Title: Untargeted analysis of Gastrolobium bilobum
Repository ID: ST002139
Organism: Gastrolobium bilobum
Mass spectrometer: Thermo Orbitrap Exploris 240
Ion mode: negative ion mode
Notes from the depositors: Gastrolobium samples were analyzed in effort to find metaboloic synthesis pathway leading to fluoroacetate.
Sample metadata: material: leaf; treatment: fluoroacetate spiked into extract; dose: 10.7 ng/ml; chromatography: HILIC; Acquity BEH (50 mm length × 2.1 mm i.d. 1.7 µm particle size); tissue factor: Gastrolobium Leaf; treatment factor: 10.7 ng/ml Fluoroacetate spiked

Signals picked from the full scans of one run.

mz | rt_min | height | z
155.8742 | 3.24 | 9.6e4 | -
227.0566 | 3.24 | 6.9e4 | -
182.9788 | 3.24 | 1.6e5 | -
384.8620 | 3.24 | 5.6e4 | -
275.9061 | 3.25 | 5.8e4 | -
326.9034 | 3.25 | 2.6e5 | -
157.8719 | 3.26 | 6.5e4 | -
183.0025 | 3.26 | 5.1e4 | -
227.0612 | 3.26 | 4.7e4 | -
91.0099 | 3.27 | 6.6e4 | -
80.0016 | 3.28 | 4.7e4 | -
227.0614 | 3.28 | 4.7e4 | -
90.9998 | 3.28 | 3.6e5 | -
343.8936 | 3.29 | 4.8e4 | -
378.9184 | 3.29 | 5.1e4 | -
462.8783 | 3.29 | 7.4e4 | -
160.8420 | 3.30 | 2.9e5 | -
316.8747 | 3.30 | 9.1e4 | -
219.0148 | 3.30 | 4.6e4 | -
227.0557 | 3.31 | 6.2e4 | -
164.8361 | 3.32 | 1.1e5 | -
162.8391 | 3.32 | 2.7e5 | -
227.0605 | 3.32 | 5.5e4 | -
164.9570 | 3.33 | 7.1e4 | -
247.9600 | 3.34 | 1.1e5 | -
254.9265 | 3.34 | 5.0e4 | -
316.9479 | 3.36 | 1.3e5 | -
182.9801 | 3.36 | 7.7e4 | -
232.9445 | 3.36 | 6.0e4 | -
240.8708 | 3.36 | 5.9e4 | -
248.9605 | 3.36 | 2.3e5 | -
68.0016 | 3.36 | 1.0e5 | -
237.8712 | 3.36 | 5.0e4 | -
102.9568 | 3.37 | 9.5e4 | -
384.9354 | 3.37 | 6.0e4 | -
68.9959 | 3.37 | 1.2e5 | -
170.8333 | 3.37 | 1.0e5 | -
129.9758 | 3.39 | 2.1e5 | -
172.8305 | 3.39 | 6.5e4 | -
68.9958 | 3.39 | 1.0e5 | -
197.9631 | 3.40 | 4.0e5 | -
133.0142 | 3.40 | 6.8e4 | -
238.8701 | 3.40 | 5.5e4 | -
100.9336 | 3.40 | 4.1e5 | -
104.9538 | 3.41 | 4.8e4 | -
101.9809 | 3.41 | 5.0e4 | -
100.9336 | 3.41 | 5.2e5 | -
396.8914 | 3.41 | 6.7e4 | -
273.8912 | 3.41 | 5.9e4 | -
238.9317 | 3.41 | 5.6e4 | -
190.8883 | 3.42 | 4.7e4 | -
192.8406 | 3.42 | 4.6e4 | -
168.8363 | 3.43 | 5.7e4 | -
265.9507 | 3.43 | 5.5e4 | -
68.9958 | 3.44 | 1.4e5 | -
168.9894 | 3.44 | 6.5e4 | -
116.9285 | 3.44 | 5.2e5 | -
318.9798 | 3.44 | 1.0e5 | -
157.9313 | 3.44 | 5.1e4 | -
223.9086 | 3.45 | 6.3e4 | -
177.9031 | 3.45 | 1.1e5 | -
116.9285 | 3.45 | 5.9e5 | -
119.9470 | 3.46 | 9.6e4 | -
68.9958 | 3.46 | 1.0e5 | -
213.8798 | 3.46 | 3.3e5 | -
227.0601 | 3.46 | 5.5e4 | -
171.9469 | 3.47 | 1.7e5 | -
367.9065 | 3.47 | 8.5e4 | -
174.9262 | 3.47 | 5.6e4 | -
194.9058 | 3.48 | 3.0e5 | -
129.9364 | 3.48 | 1.7e5 | -
328.9039 | 3.49 | 1.1e5 | -
330.8990 | 3.49 | 4.7e4 | -
145.9236 | 3.49 | 3.6e5 | -
215.8767 | 3.49 | 1.3e5 | -
68.9957 | 3.49 | 8.8e4 | -
173.8288 | 3.49 | 6.2e4 | -
195.9057 | 3.50 | 6.9e4 | -
167.8367 | 3.50 | 3.3e5 | -
316.7391 | 3.50 | 1.3e5 | -
147.9270 | 3.50 | 5.3e4 | -
318.7373 | 3.50 | 5.3e4 | -
134.8946 | 3.52 | 4.2e5 | -
169.8340 | 3.52 | 3.8e5 | -
315.8335 | 3.52 | 6.0e4 | -
101.9337 | 3.52 | 4.8e5 | -
99.9258 | 3.52 | 9.3e4 | -
317.8304 | 3.53 | 4.6e4 | -
93.0206 | 3.53 | 1.5e5 | -
90.9998 | 3.53 | 3.3e5 | -
171.8315 | 3.53 | 2.0e5 | -
255.8222 | 3.54 | 2.6e5 | -
134.8946 | 3.54 | 6.0e5 | -
216.8805 | 3.54 | 1.3e5 | -
68.9958 | 3.54 | 8.4e4 | -
259.8161 | 3.54 | 9.4e4 | -
221.9029 | 3.54 | 7.3e4 | -
184.9158 | 3.54 | 6.9e4 | -
191.8579 | 3.54 | 5.7e4 | -
257.8192 | 3.55 | 2.2e5 | -
201.9061 | 3.55 | 2.0e5 | -
218.8765 | 3.55 | 8.1e4 | -
316.9093 | 3.55 | 1.2e5 | -
185.9112 | 3.55 | 5.4e4 | -
293.1761 | 3.55 | 4.8e4 | -
196.8531 | 3.55 | 1.2e5 | -
199.8050 | 3.55 | 7.4e4 | -
160.9355 | 3.55 | 5.6e4 | -
277.9065 | 3.55 | 5.3e4 | -
243.8993 | 3.56 | 3.9e5 | -
197.8079 | 3.56 | 1.5e5 | -
221.8746 | 3.56 | 5.4e4 | -
300.9203 | 3.56 | 5.1e4 | -
194.8557 | 3.57 | 1.5e5 | -
226.9093 | 3.57 | 1.2e5 | -
198.8507 | 3.57 | 6.6e4 | -
245.8948 | 3.57 | 1.5e5 | -
260.9163 | 3.57 | 1.5e5 | -
115.9207 | 3.57 | 2.7e5 | -
229.9010 | 3.57 | 1.8e5 | -
189.8615 | 3.57 | 6.1e4 | -
228.9046 | 3.58 | 5.0e4 | -
256.8463 | 3.58 | 5.9e4 | -
130.9396 | 3.58 | 5.8e4 | -
195.8109 | 3.59 | 1.2e5 | -
98.9391 | 3.59 | 3.5e5 | -
318.7375 | 3.59 | 4.6e4 | -
115.9207 | 3.60 | 3.1e5 | -
91.0000 | 3.60 | 2.8e5 | -
227.0600 | 3.60 | 5.7e4 | -
286.8412 | 3.61 | 5.3e4 | -
115.9207 | 3.62 | 3.3e5 | -
91.0003 | 3.62 | 2.8e5 | -
318.7376 | 3.63 | 4.9e4 | -
227.0556 | 3.64 | 6.1e4 | -
130.9397 | 3.64 | 5.9e4 | -
91.0000 | 3.64 | 2.7e5 | -
218.8541 | 3.66 | 9.8e4 | -
100.9291 | 3.67 | 5.9e4 | -
150.9165 | 3.68 | 4.8e4 | -
314.8349 | 3.69 | 4.6e4 | -
334.8918 | 3.69 | 4.8e4 | -
412.8522 | 3.69 | 4.7e4 | -
227.0608 | 3.69 | 6.0e4 | -
115.9207 | 3.70 | 4.0e5 | -
98.9391 | 3.70 | 4.6e5 | -
343.8857 | 3.70 | 5.0e4 | -
130.9396 | 3.72 | 7.0e4 | -
115.9207 | 3.73 | 4.4e5 | -
68.9958 | 3.73 | 8.3e4 | -
476.8090 | 3.74 | 4.7e4 | -
314.8348 | 3.74 | 5.2e4 | -
100.9288 | 3.74 | 6.8e4 | -
200.8527 | 3.74 | 5.7e4 | -
98.9391 | 3.75 | 5.1e5 | -
492.7963 | 3.75 | 5.2e4 | -
405.7873 | 3.76 | 4.6e4 | -
115.9207 | 3.76 | 4.3e5 | -
68.0016 | 3.76 | 1.3e5 | -
332.8577 | 3.77 | 4.6e4 | -
98.9391 | 3.78 | 4.6e5 | -
510.8012 | 3.78 | 4.6e4 | -
